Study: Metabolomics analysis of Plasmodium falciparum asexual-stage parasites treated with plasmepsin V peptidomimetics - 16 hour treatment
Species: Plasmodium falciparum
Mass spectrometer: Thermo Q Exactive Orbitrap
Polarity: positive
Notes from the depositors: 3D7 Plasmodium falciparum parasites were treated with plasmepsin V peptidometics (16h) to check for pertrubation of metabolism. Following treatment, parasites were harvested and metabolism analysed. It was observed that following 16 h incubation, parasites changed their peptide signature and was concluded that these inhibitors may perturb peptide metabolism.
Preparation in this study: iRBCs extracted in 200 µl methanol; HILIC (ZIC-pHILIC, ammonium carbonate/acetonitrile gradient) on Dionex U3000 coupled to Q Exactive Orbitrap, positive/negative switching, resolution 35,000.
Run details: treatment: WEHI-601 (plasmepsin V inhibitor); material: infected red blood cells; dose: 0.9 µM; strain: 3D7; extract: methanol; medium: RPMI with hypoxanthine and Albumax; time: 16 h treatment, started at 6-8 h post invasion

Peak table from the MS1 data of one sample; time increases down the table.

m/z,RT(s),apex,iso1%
1083.755,145,5.4e4,-
864.785,145,4.8e4,-
163.075,145,3.9e4,-
132.964,145,3.6e4,-
644.338,145,3.2e4,-
128.937,146,4.7e4,-
163.133,146,3.2e4,-
340.315,146,3.2e4,-
499.826,148,4.7e4,-
759.821,148,3.4e4,-
128.963,149,3.4e4,-
128.970,150,4.8e4,-
832.311,150,4.4e4,-
623.828,150,4.3e4,-
801.311,150,4.3e4,-
1063.748,151,5.5e4,-
843.301,151,5.4e4,-
317.172,151,4.2e4,-
780.801,152,5.1e4,-
622.356,153,3.5e4,-
342.265,154,3.6e4,-
128.943,155,3.2e4,-
854.293,156,3.2e4,70
405.198,157,7.1e4,-
592.831,157,5.5e4,-
1011.765,157,4.8e4,-
844.775,159,4.0e4,-
1053.255,160,3.3e4,-
128.970,162,4.6e4,-
231.185,162,3.9e4,-
549.867,163,3.2e4,-
517.865,165,4.0e4,-
352.754,165,3.6e4,-
916.291,165,3.3e4,-
128.070,165,3.2e4,-
128.963,166,3.9e4,-
1032.750,167,5.8e4,-
227.199,167,5.3e4,-
633.347,167,3.9e4,-
340.203,167,3.8e4,-
749.798,167,3.2e4,-
885.795,168,4.4e4,-
707.809,168,3.6e4,-
875.773,168,3.2e4,-
130.159,169,4.3e4,-
1231.712,169,4.3e4,-
340.179,170,5.7e4,-
464.834,170,5.4e4,-
782.774,170,3.8e4,-
506.873,171,6.9e4,-
199.169,172,4.3e4,-
706.338,172,4.2e4,68
173.080,172,3.9e4,-
675.337,173,4.3e4,-
227.138,173,3.8e4,-
453.239,173,3.6e4,-
664.347,173,3.3e4,-
495.882,174,4.5e4,-
413.288,174,4.5e4,62
317.172,174,3.6e4,-
843.801,174,4.1e4,-
1137.238,174,3.9e4,-
497.306,175,3.4e4,-
623.827,177,4.0e4,-
549.868,177,3.4e4,-
833.783,178,4.1e4,-
235.921,178,4.0e4,-
158.154,178,3.7e4,-
723.473,178,3.3e4,-
874.300,178,3.2e4,-
537.874,179,7.9e4,-
251.164,179,6.8e4,-
1242.703,179,4.5e4,-
349.265,179,3.9e4,-
256.059,179,3.4e4,-
1011.265,180,4.8e4,-
393.311,180,4.5e4,-
128.943,180,3.2e4,-
486.835,181,1.1e5,-
1105.738,181,6.0e4,-
362.742,182,7.5e4,-
475.872,182,4.7e4,-
801.812,183,4.6e4,-
527.886,183,4.2e4,-
352.754,183,3.6e4,-
1180.702,183,3.2e4,-
1200.713,184,3.8e4,-
1000.275,184,3.8e4,-
128.937,185,3.9e4,-
958.284,185,3.5e4,-
1012.738,186,3.8e4,-
1231.708,186,3.5e4,-
106.971,188,6.4e4,-
130.958,188,3.9e4,-
124.087,188,3.8e4,-
227.138,188,3.4e4,-
969.774,189,3.4e4,-
791.792,190,3.9e4,-
358.892,191,1.2e5,-
453.409,192,4.6e4,-
